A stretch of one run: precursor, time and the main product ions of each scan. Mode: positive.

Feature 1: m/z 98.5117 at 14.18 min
intense [> 40 %]: 87.0035,96.0098 | moderate [10–40 %]: 77.9986 | faint [≤ 10 %]: 79.0171,82.9969,83.9953,88.0020,90.0074,95.0100

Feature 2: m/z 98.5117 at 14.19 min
intense [> 40 %]: 87.0042 | moderate [10–40 %]: 77.9980,96.0079 | faint [≤ 10 %]: 74.9518,78.9985,82.9949,88.0023,90.9466,95.0101

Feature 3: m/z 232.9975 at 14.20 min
intense [> 40 %]: 191.9714 | moderate [10–40 %]: 132.9556,149.9395,150.9678,173.9604,190.9663,190.9905,192.9579,209.9803,225.8898

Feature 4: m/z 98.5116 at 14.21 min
intense [> 40 %]: 87.0038,96.0075 | faint [≤ 10 %]: 77.9994,86.0039,88.9546,89.0072,90.0078,90.9470,90.9878,95.0117

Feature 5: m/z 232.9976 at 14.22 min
intense [> 40 %]: 191.9687 | moderate [10–40 %]: 113.9654,132.9587,148.9721,188.9726,192.9581,192.9801,208.9776,209.0114,209.9829

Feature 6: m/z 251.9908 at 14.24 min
intense [> 40 %]: 209.9262,227.9353,245.9484 | moderate [10–40 %]: 153.9792,167.9155,168.9233,185.9257,189.9807,191.0032,203.9361

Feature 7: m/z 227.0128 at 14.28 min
intense [> 40 %]: 98.9757,140.0005,158.0104,204.0188 | moderate [10–40 %]: 113.9628,176.0235,184.9882,185.9884,203.9917,204.0552

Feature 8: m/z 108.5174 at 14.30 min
intense [> 40 %]: 86.0049,87.0036 | moderate [10–40 %]: 77.0196,77.9969,81.9958,95.0102,96.0094,100.0174,101.8575,104.9876

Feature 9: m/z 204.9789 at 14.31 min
intense [> 40 %]: 158.9709,176.9824 | moderate [10–40 %]: 121.9667,123.9694,132.9617,149.1345,150.9681,163.9557,182.9168,188.9307

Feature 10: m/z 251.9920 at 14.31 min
intense [> 40 %]: 168.9262,185.9268,227.9375 | moderate [10–40 %]: 148.9728,173.9574,178.9232,203.9413,204.9513,209.9257,245.9514

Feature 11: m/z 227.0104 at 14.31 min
intense [> 40 %]: 113.9636,140.0011,158.0159 | moderate [10–40 %]: 98.9753,125.9861,144.9850,157.9951,162.9795,181.0018,203.9998

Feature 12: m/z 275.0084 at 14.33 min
intense [> 40 %]: 132.9577,191.9718,209.9791 | moderate [10–40 %]: 142.9559,155.9790,173.9616,192.9748,214.9879,233.0060,233.9919

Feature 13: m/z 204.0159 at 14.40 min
intense [> 40 %]: 176.9820 | moderate [10–40 %]: 121.9636,131.9609,158.9731,162.9709,162.9944,163.0151,175.9821,179.9784,183.0261

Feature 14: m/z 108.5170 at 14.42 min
intense [> 40 %]: 82.9944,86.0047,95.0099,96.0089,98.0143

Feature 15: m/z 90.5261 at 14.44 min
intense [> 40 %]: 87.0042 | moderate [10–40 %]: 77.9987,87.5041,88.0249 | faint [≤ 10 %]: 78.1713

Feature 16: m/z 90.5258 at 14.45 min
intense [> 40 %]: 87.0034 | moderate [10–40 %]: 77.9993,82.9986,88.0229 | faint [≤ 10 %]: 88.0035

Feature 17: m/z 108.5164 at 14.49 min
intense [> 40 %]: 86.0054,87.0032,96.0101 | moderate [10–40 %]: 97.9922

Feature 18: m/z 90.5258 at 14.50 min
intense [> 40 %]: 87.0046 | moderate [10–40 %]: 87.5039,88.0176,88.5299 | faint [≤ 10 %]: 82.9956,88.6517

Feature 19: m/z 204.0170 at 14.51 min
intense [> 40 %]: 132.9593,176.9835 | moderate [10–40 %]: 121.9651,158.9714,160.0562,162.9577,162.9961,163.0162,179.9772,194.9977

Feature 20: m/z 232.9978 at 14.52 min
intense [> 40 %]: 173.9605,191.9712 | moderate [10–40 %]: 132.9561,142.9522,144.9581,150.9681,162.9669,190.9633,192.9723,209.9830

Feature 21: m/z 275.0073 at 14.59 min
intense [> 40 %]: 173.9598,191.9715,209.9799,233.9813 | moderate [10–40 %]: 132.9589,150.9651,167.9720,207.0183,214.9818,242.9272

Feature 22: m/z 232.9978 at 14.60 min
intense [> 40 %]: 132.9589,173.9590,191.9716,209.9811 | moderate [10–40 %]: 150.9671,189.9269,192.0034,207.9856,208.9679,214.9889

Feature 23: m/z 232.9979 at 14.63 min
intense [> 40 %]: 132.9581,191.9702,209.9798 | moderate [10–40 %]: 144.9570,150.9692,173.9631,189.8241,191.0000,208.9612,214.9969

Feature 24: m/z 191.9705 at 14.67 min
intense [> 40 %]: 191.9709 | moderate [10–40 %]: 120.9855,132.9572,142.9520,149.9643,150.9702,156.9490,158.9372,168.9199,173.9472

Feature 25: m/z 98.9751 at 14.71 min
intense [> 40 %]: 98.9749 | moderate [10–40 %]: 87.0032 | faint [≤ 10 %]: 77.9971,88.0039,90.9372

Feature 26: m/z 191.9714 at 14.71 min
intense [> 40 %]: 132.9569,150.9692,173.9593,191.9717 | moderate [10–40 %]: 129.9436,142.9532,149.9583,150.9322,158.0002,168.9784

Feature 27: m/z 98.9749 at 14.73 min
intense [> 40 %]: 98.9736 | moderate [10–40 %]: 87.0033,96.0071 | faint [≤ 10 %]: 88.0036,97.0075

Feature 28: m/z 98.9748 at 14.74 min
intense [> 40 %]: 98.9745 | faint [≤ 10 %]: 78.9974,82.9959,87.0050

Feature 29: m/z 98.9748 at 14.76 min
intense [> 40 %]: 98.9748 | moderate [10–40 %]: 97.0083 | faint [≤ 10 %]: 77.9986,87.0033,90.9447,96.0072

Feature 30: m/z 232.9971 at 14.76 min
intense [> 40 %]: 132.9593,191.9720,209.9786 | moderate [10–40 %]: 142.9505,144.9560,145.8206,148.9791,168.9781,173.9551,214.9874

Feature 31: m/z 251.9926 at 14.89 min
intense [> 40 %]: 227.9373 | moderate [10–40 %]: 144.9704,167.9113,168.9245,186.9335,192.9706,207.0035,209.9235,212.9904,217.9699

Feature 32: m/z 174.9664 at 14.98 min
intense [> 40 %]: 111.9833,132.9584,150.9684,155.9736 | moderate [10–40 %]: 90.9484,98.9741,116.9863,129.9946,142.9541,157.9768

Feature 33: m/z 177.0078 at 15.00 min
intense [> 40 %]: 98.9756,116.9851 | moderate [10–40 %]: 91.0561,100.9922,126.9684,132.9587,134.9956,156.9771,159.0752,174.9872

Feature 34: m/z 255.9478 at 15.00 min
intense [> 40 %]: 155.9740,173.9844,191.9701 | moderate [10–40 %]: 98.9754,132.9578,173.9595,174.9678,191.9944,196.9996,209.9811

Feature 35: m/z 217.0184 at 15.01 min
intense [> 40 %]: 132.9579,150.9693,155.9743,173.9843,191.9718,209.9830 | moderate [10–40 %]: 90.9468,98.9760,142.9538,173.9589

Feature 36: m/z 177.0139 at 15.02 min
intense [> 40 %]: 98.9746 | moderate [10–40 %]: 100.9914,116.9678,116.9844,132.9554,134.9616,142.9566,157.9708 | faint [≤ 10 %]: 134.9964,148.0916

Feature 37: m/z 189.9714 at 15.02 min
intense [> 40 %]: 98.9737,132.9565,150.9686 | moderate [10–40 %]: 84.9563,110.9735,119.0199,130.0072,131.0054,173.9663 | faint [≤ 10 %]: 164.8997

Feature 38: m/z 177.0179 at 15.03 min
intense [> 40 %]: 98.9777 | moderate [10–40 %]: 116.9907,132.9565,133.9350,134.9987,150.9714,174.9870 | faint [≤ 10 %]: 128.9901,156.9813,159.9740

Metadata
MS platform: maXis
Preparation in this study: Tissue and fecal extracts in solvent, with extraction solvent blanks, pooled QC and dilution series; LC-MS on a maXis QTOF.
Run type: pooled QC
Project: CalTech murine model autism study
Repository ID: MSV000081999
